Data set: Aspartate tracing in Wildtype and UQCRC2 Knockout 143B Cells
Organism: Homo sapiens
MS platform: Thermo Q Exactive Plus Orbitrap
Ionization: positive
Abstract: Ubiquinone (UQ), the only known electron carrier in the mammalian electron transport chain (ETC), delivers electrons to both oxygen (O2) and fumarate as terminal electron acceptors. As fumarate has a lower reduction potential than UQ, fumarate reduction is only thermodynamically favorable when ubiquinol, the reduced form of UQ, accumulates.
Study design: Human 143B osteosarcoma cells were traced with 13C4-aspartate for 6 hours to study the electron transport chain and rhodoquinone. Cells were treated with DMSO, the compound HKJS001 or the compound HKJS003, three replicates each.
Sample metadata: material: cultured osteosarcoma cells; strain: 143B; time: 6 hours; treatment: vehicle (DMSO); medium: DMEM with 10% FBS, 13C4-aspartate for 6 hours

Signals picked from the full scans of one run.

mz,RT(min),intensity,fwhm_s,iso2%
122.096,6.30,3.8e4,42,-
201.123,6.30,3.7e4,19,-
163.123,6.30,3.0e4,16,-
276.119,6.32,4.3e4,7,-
200.128,6.32,3.6e4,17,-
261.121,6.32,3.1e4,12,-
185.111,6.35,2.1e5,15,-
193.122,6.35,8.8e4,84,-
105.954,6.35,4.5e4,41,-
84.012,6.35,4.3e4,22,-
268.139,6.35,4.3e4,29,-
252.144,6.35,4.1e4,12,-
122.071,6.35,3.9e4,20,-
141.051,6.35,3.3e4,9,-
122.006,6.35,2.6e4,16,-
261.144,6.37,1.1e5,31,-
200.164,6.37,5.0e4,189,-
393.297,6.37,4.4e4,26,-
249.185,6.37,4.4e4,45,-
74.024,6.37,4.1e4,7,-
612.182,6.37,3.6e4,10,-
124.041,6.39,8.5e4,20,-
157.061,6.39,7.6e4,13,-
88.073,6.39,6.3e4,19,-
284.961,6.39,4.9e4,64,-
283.190,6.39,3.7e4,19,-
216.123,6.39,3.7e4,9,-
127.074,6.39,3.7e4,29,-
192.102,6.39,3.6e4,26,-
103.087,6.39,3.0e4,12,-
148.097,6.42,2.1e5,23,-
128.143,6.42,4.6e4,35,-
82.066,6.42,4.2e4,16,-
209.154,6.42,3.8e4,32,-
137.060,6.42,3.0e4,12,-
112.100,6.44,7.3e4,17,-
89.073,6.44,4.7e4,32,-
178.107,6.44,4.2e4,10,-
295.226,6.44,3.5e4,29,-
157.079,6.47,2.1e5,7,-
177.091,6.47,3.6e4,20,-
196.118,6.47,3.0e4,17,-
237.185,6.47,2.6e4,10,-
182.048,6.49,1.0e5,16,-
160.108,6.49,8.8e4,16,-
129.070,6.49,4.0e4,42,-
222.108,6.51,2.7e5,25,-
488.394,6.51,1.7e5,17,-
118.082,6.51,1.6e5,9,-
118.092,6.51,1.2e5,15,-
288.203,6.51,1.2e5,20,-
244.094,6.51,7.8e4,13,-
88.074,6.51,6.6e4,6,-
212.078,6.51,6.1e4,30,-
225.131,6.51,6.1e4,33,-
212.127,6.51,4.3e4,13,-
212.164,6.51,3.9e4,7,-
686.200,6.51,3.6e4,30,-
162.076,6.51,3.3e4,16,-
244.079,6.54,2.1e5,17,-
194.048,6.54,1.8e5,23,-
212.103,6.54,1.7e5,25,-
84.081,6.54,1.4e5,48,-
293.080,6.54,1.1e5,12,-
279.116,6.54,6.6e4,19,-
186.076,6.54,5.7e4,32,-
260.053,6.54,5.5e4,19,-
373.137,6.54,5.2e4,19,-
146.027,6.54,4.7e4,28,-
114.105,6.54,4.6e4,17,-
151.112,6.54,4.4e4,25,-
310.176,6.54,4.1e4,16,-
355.111,6.54,4.0e4,12,-
761.586,6.54,3.9e4,19,-
242.284,6.54,3.0e4,12,-
162.050,6.56,1.9e5,17,-
298.161,6.56,1.8e5,17,-
212.109,6.56,1.0e5,44,-
204.086,6.56,9.8e4,25,-
396.195,6.56,8.8e4,13,-
196.064,6.56,6.7e4,10,-
500.296,6.56,6.2e4,10,-
73.078,6.56,6.0e4,15,-
315.062,6.56,5.9e4,15,-
209.069,6.56,4.1e4,15,-
490.204,6.56,3.7e4,16,-
148.076,6.56,3.6e4,36,-
245.149,6.56,3.6e4,23,-
291.084,6.59,2.2e5,15,-
212.105,6.59,1.9e5,77,-
313.066,6.59,1.6e5,15,-
257.074,6.59,8.4e4,12,-
257.134,6.59,8.0e4,15,-
320.143,6.59,7.4e4,19,-
356.217,6.59,7.1e4,16,-
524.154,6.59,5.8e4,15,-
223.111,6.59,5.4e4,15,-
165.102,6.59,4.2e4,32,-
195.138,6.59,4.0e4,83,-
373.125,6.59,3.7e4,20,-
214.159,6.59,3.4e4,23,-
374.213,6.61,2.2e5,13,23
760.584,6.61,1.2e5,16,-
221.074,6.61,9.2e4,30,-
257.124,6.61,6.1e4,16,-
304.175,6.61,5.5e4,42,-
418.177,6.61,5.4e4,10,-
166.072,6.61,4.6e4,9,-
158.027,6.61,3.9e4,36,-
212.063,6.61,3.7e4,35,-
226.107,6.61,3.5e4,9,-
351.143,6.64,1.4e5,22,-
127.050,6.64,7.0e4,17,-
256.059,6.64,6.9e4,23,-
273.139,6.64,3.8e4,15,-
119.092,6.64,3.5e4,12,-
206.154,6.66,4.4e4,62,-
213.112,6.66,4.1e4,12,-
184.133,6.66,3.5e4,35,-
164.136,6.66,2.9e4,17,-
156.102,6.68,2.2e5,19,-
217.118,6.68,1.6e5,26,-
210.112,6.68,4.5e4,30,-
166.107,6.68,3.9e4,9,-
199.096,6.68,3.6e4,17,-
213.184,6.68,3.1e4,16,-
201.123,6.68,2.9e4,9,-
243.185,6.71,2.9e5,9,-
157.079,6.71,2.8e5,9,-
185.111,6.71,2.5e5,12,-
133.076,6.71,1.1e5,7,-
150.128,6.71,6.0e4,179,-
143.118,6.71,5.6e4,19,-
304.190,6.71,5.4e4,62,-
280.096,6.71,5.0e4,12,-
183.185,6.73,2.8e5,7,-
127.087,6.73,6.9e4,226,-
168.102,6.73,5.3e4,184,-
173.156,6.73,5.0e4,51,-
206.139,6.73,3.9e4,28,-
544.456,6.73,3.8e4,33,-
116.066,6.76,2.0e5,13,-
160.034,6.76,7.2e4,14,-
91.095,6.76,6.7e4,25,-
171.156,6.76,5.9e4,16,-
98.060,6.76,5.6e4,14,-
127.075,6.76,3.9e4,16,-
127.074,6.76,3.5e4,10,-
192.102,6.76,3.4e4,13,-
196.118,6.76,3.4e4,12,-
189.123,6.78,2.7e5,17,-
241.154,6.78,1.7e5,22,-
124.041,6.78,9.4e4,20,-
160.097,6.78,7.9e4,39,-
295.226,6.78,3.5e4,20,-
223.096,6.78,3.3e4,14,-
116.062,6.80,7.2e4,74,-
152.057,6.80,6.3e4,35,-
116.112,6.80,6.1e4,14,-
174.112,6.80,5.1e4,122,-
220.133,6.80,5.0e4,122,-
204.123,6.80,4.1e4,12,-
165.091,6.80,3.6e4,12,-
393.297,6.80,3.6e4,7,-
420.331,6.80,3.2e4,17,-
87.092,6.83,8.8e4,99,-
343.233,6.83,5.9e4,16,-
74.094,6.83,3.8e4,16,-
349.127,6.83,3.6e4,10,-
327.158,6.85,1.9e5,19,-
118.123,6.85,1.4e5,22,-
220.093,6.85,9.6e4,14,-
121.087,6.85,8.3e4,13,-
73.029,6.85,6.9e4,234,-
151.075,6.85,4.7e4,61,-
164.128,6.85,4.1e4,13,-
141.983,6.85,4.1e4,20,-
179.118,6.85,2.8e4,12,-
268.139,6.88,4.6e4,74,-
267.143,6.88,4.1e4,63,-
216.123,6.88,3.8e4,38,-
330.072,6.88,3.6e4,14,-
153.102,6.88,3.4e4,23,-
500.187,6.90,7.2e4,6,-
186.112,6.90,6.3e4,65,-
183.095,6.90,5.7e4,7,-
353.063,6.90,4.0e4,7,-
267.195,6.90,3.5e4,32,-
227.154,6.90,3.5e4,62,-
158.093,6.90,3.2e4,14,-
437.132,6.93,6.7e4,22,-
208.133,6.93,6.6e4,120,-
163.053,6.93,5.5e4,39,-
126.128,6.93,3.8e4,46,-
124.087,6.95,2.4e5,89,-
251.054,6.95,1.6e5,48,-
242.018,6.95,6.8e4,20,-
182.092,6.95,5.3e4,13,-
146.154,6.95,3.5e4,10,-
144.081,6.95,2.9e4,16,-
